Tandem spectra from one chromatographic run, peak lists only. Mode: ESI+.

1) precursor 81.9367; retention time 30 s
strong (>30%): 55.935
medium (5-30%): 56.944 67.938
weak (<5%): 52.484

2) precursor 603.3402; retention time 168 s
strong (>30%): 130.086
medium (5-30%): 84.080 148.038 202.049
weak (<5%): 131.092 140.067 160.037 171.115 173.058 175.059 203.056 213.166 254.198 255.209 273.218

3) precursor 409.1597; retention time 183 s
strong (>30%): 60.042 110.985
medium (5-30%): 84.085 112.075
weak (<5%): 167.057

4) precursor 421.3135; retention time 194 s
strong (>30%): 57.070 209.130 302.182 376.260
medium (5-30%): 58.073 95.083 125.069 208.144 210.128 218.127 219.110 233.076 274.187 275.170 277.181 292.207 293.186 303.186 331.124 377.262
weak (<5%): 58.036 89.059 126.057 195.114 220.109 290.031 294.194 300.720 347.084 355.151 359.248 376.866 405.127

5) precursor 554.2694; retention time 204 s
strong (>30%): 526.272 554.275
medium (5-30%): 199.050 222.990 237.112 238.110 243.094 261.023 272.160 280.761 288.121 291.174 300.044 328.229 340.190 357.135 375.219 435.188 454.218 527.283 528.278
weak (<5%): 139.080 149.064 188.065 228.062 237.095 253.127 290.774 356.134 424.193 427.216 429.257 471.166 490.563 527.965 537.318

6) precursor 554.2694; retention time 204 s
strong (>30%): 554.269
medium (5-30%): 85.100 140.080 164.109 231.125 274.111 279.021 290.173 306.137 341.117 455.313 526.282
weak (<5%): 58.960 126.050 179.107 297.117 298.130 305.109 323.014 342.215 351.719 356.299 375.225 380.210 396.199 423.204 423.773 427.212 520.223 537.285 538.313

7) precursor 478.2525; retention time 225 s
strong (>30%): 229.082 272.161
medium (5-30%): 57.031 110.058 116.961 230.091 232.145 245.105 260.124 273.161 355.250
weak (<5%): 128.064 271.157 275.175 282.130

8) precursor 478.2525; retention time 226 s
strong (>30%): 229.081 272.162 273.166
medium (5-30%): 92.043 107.964 176.141 197.137 215.063 230.083 260.124 263.157 282.106 282.123 283.111
weak (<5%): 232.126 242.113 346.762 372.155

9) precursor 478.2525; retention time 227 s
strong (>30%): 260.130 272.162
medium (5-30%): 79.055 89.057 186.125 229.040 229.085 230.083 262.109 270.726 273.075 273.162 301.195 302.067 381.129
weak (<5%): 274.174

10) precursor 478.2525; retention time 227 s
strong (>30%): 229.082 272.158
medium (5-30%): 83.045 87.043 199.102 214.120 230.083 231.090 232.131 233.147 260.143 272.040 273.161 277.082 282.105 283.108 313.163 358.012
weak (<5%): 254.107 260.122

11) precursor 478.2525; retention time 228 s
strong (>30%): 272.162
medium (5-30%): 70.065 148.034 182.108 191.069 226.124 229.077 230.083 231.090 260.124 273.163 282.101 304.149
weak (<5%): 203.054 229.831 272.728 272.931 294.138

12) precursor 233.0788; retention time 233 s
strong (>30%): 57.068 91.054
medium (5-30%): 67.052 73.025 77.036 77.048 78.047 79.018 79.052 93.036 95.052 97.009 107.011 107.046 115.053 116.060 116.091 119.050 120.058 129.067 132.094 133.058 134.069 136.047 136.083 141.068 144.064 146.100 147.045 148.057 149.051 161.053 169.068 203.036
weak (<5%): 105.068 132.054

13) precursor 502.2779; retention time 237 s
strong (>30%): 233.080
medium (5-30%): 126.089 234.082 251.092
weak (<5%): 57.071 70.066 71.047 79.054 95.084 96.042 109.099 119.080 123.097 165.125 177.016 232.144 234.186 235.082 241.126 252.095 253.200 476.747

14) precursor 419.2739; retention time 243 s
strong (>30%): 419.277
medium (5-30%): 52.997 57.068 111.038 142.067 148.109 155.074 171.062 209.127 251.038 292.200 293.127 302.186 333.164 334.168
weak (<5%): 253.039

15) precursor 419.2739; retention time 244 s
strong (>30%): 83.015 107.091 141.056 161.053 332.117 419.277
medium (5-30%): 83.048 135.077 195.114 264.157 376.250

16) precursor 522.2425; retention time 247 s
strong (>30%): 255.063 272.157 273.074
medium (5-30%): 116.990 256.064 271.147 273.161 274.086 274.183 277.082
weak (<5%): 89.057 168.038 211.061 231.071 272.817 301.262 355.236

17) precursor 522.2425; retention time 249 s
strong (>30%): 255.063 272.161 273.073
medium (5-30%): 128.059 135.083 214.091 223.146 256.064 257.071 273.167 274.070 274.179 275.093 277.084 347.141
weak (<5%): 142.085 276.112 347.117 369.082

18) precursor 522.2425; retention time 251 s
strong (>30%): 255.059 272.162 273.074
medium (5-30%): 59.045 73.025 177.062 256.064 273.160 274.074 274.175 313.098
weak (<5%): 71.085 276.084 285.111 460.220

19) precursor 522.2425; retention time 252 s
strong (>30%): 255.060 273.071
medium (5-30%): 210.093 213.098 256.063 272.161 273.162 274.076 274.161 275.072 277.085 335.118 376.146 379.184 479.258
weak (<5%): 70.064 89.055 258.076 265.122

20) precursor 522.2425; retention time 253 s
strong (>30%): 255.060 272.159 273.070 273.163
medium (5-30%): 105.069 121.031 140.113 165.048 205.977 256.072 257.068 273.828 274.070 303.215 368.112 455.093
weak (<5%): 255.294 293.255 333.145 504.328

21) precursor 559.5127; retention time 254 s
strong (>30%): 559.518
medium (5-30%): 86.064 90.054 120.048
weak (<5%): 110.032 140.040 225.252 231.069 245.182 254.042 313.139 331.165 355.032 469.325 515.322 557.387 557.861

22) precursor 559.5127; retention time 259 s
strong (>30%): 559.517
medium (5-30%): 121.061
weak (<5%): 59.046 59.062 71.082 199.152 248.097 314.947 375.257 486.199 492.179

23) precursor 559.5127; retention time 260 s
strong (>30%): 559.516
medium (5-30%): 64.976 86.060 119.048 131.037 219.171 295.052 396.243 473.319 515.311
weak (<5%): 110.111 164.105 177.225 187.108 291.169 379.268 380.259 428.156 516.312 556.140

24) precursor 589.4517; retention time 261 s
strong (>30%): 315.203 333.216 589.457
medium (5-30%): 135.092 153.102 203.105 220.137 290.175 316.206 334.215 336.220 341.294 387.305 409.337 436.314 541.438 543.420
weak (<5%): 59.061 87.047 136.091 151.100 191.102 264.128 272.156 289.191 303.200 317.206 335.220 340.276 343.309 378.440 392.315 454.375 559.432 560.966 584.626

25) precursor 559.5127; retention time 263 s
strong (>30%): 559.516
medium (5-30%): 57.071 95.083 147.080 233.074 293.906 332.296
weak (<5%): 109.068 115.072 269.090 432.150 513.362 515.315 516.249 532.358

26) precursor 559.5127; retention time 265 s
strong (>30%): 559.515
medium (5-30%): 292.227 295.043 473.359
weak (<5%): 151.144 514.381 557.748

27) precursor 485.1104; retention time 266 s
strong (>30%): 73.026 177.170
medium (5-30%): 126.886 293.073 443.240

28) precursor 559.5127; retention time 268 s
strong (>30%): 559.511
medium (5-30%): 131.002
weak (<5%): 59.051 119.045 183.065 211.039 240.064 375.204 385.126 492.340 543.480 544.311

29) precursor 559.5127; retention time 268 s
strong (>30%): 559.514
weak (<5%): 257.070 263.136 307.105 310.817 457.266 492.343 557.045

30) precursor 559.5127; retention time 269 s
strong (>30%): 559.516
medium (5-30%): 58.958 64.975
weak (<5%): 73.025 107.969 206.954 270.146 396.316 513.369 515.314 533.391

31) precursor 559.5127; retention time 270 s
strong (>30%): 559.516
medium (5-30%): 299.125
weak (<5%): 60.078 80.949 109.062 139.113 148.077 190.156 233.077 295.052 322.157 325.222 388.353 389.237 462.324 556.228

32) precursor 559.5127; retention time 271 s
strong (>30%): 559.516
medium (5-30%): 89.062 167.058 207.121 267.062 278.098 411.261 513.371 525.292
weak (<5%): 67.012 222.087 232.935 264.261 288.837 432.358 457.268 487.293 515.306

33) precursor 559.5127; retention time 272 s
strong (>30%): 559.517
medium (5-30%): 89.058
weak (<5%): 276.269 288.161 294.287 318.179 333.302 388.216 541.364

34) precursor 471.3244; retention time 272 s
strong (>30%): 141.065 155.117 167.112 182.150 184.885 202.047 278.805 317.203 384.246 455.251
medium (5-30%): 165.048 185.048 204.027 408.146

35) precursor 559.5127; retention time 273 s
strong (>30%): 559.517
medium (5-30%): 57.068 84.076 251.100 378.211
weak (<5%): 59.057 64.976 88.882 184.891 233.076 288.150 333.190

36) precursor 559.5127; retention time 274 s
strong (>30%): 559.513
medium (5-30%): 101.056
weak (<5%): 133.082 221.092 329.099 463.296 557.314

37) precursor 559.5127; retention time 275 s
strong (>30%): 559.518
medium (5-30%): 386.259
weak (<5%): 83.888 96.044 185.103 212.133 262.819 321.125 337.801 473.276 473.335 515.321 516.132 557.772

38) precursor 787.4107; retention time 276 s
strong (>30%): 237.110 469.184
medium (5-30%): 87.043 238.116 272.162 273.070 306.168 470.183 718.353 719.362 720.365
weak (<5%): 116.125 141.069 184.073 273.171 721.361

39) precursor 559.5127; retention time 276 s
strong (>30%): 559.519
medium (5-30%): 85.068 90.974 449.149
weak (<5%): 473.243 501.252 519.286

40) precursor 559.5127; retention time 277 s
strong (>30%): 559.518
medium (5-30%): 79.053 109.100 155.103 233.085 515.255
weak (<5%): 59.052 110.035 307.180 425.192 430.772 468.109 488.232 515.321

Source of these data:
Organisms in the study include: Scopulariopsis sp, Beauveria sp.
Instrument: 6545 Quadrupole Time-of-Flight
Sample: extract: ethyl acetate; material: fungal culture extract; strain: CMB-F518
Title: FISH LIBRARY Lipodepsipeptides
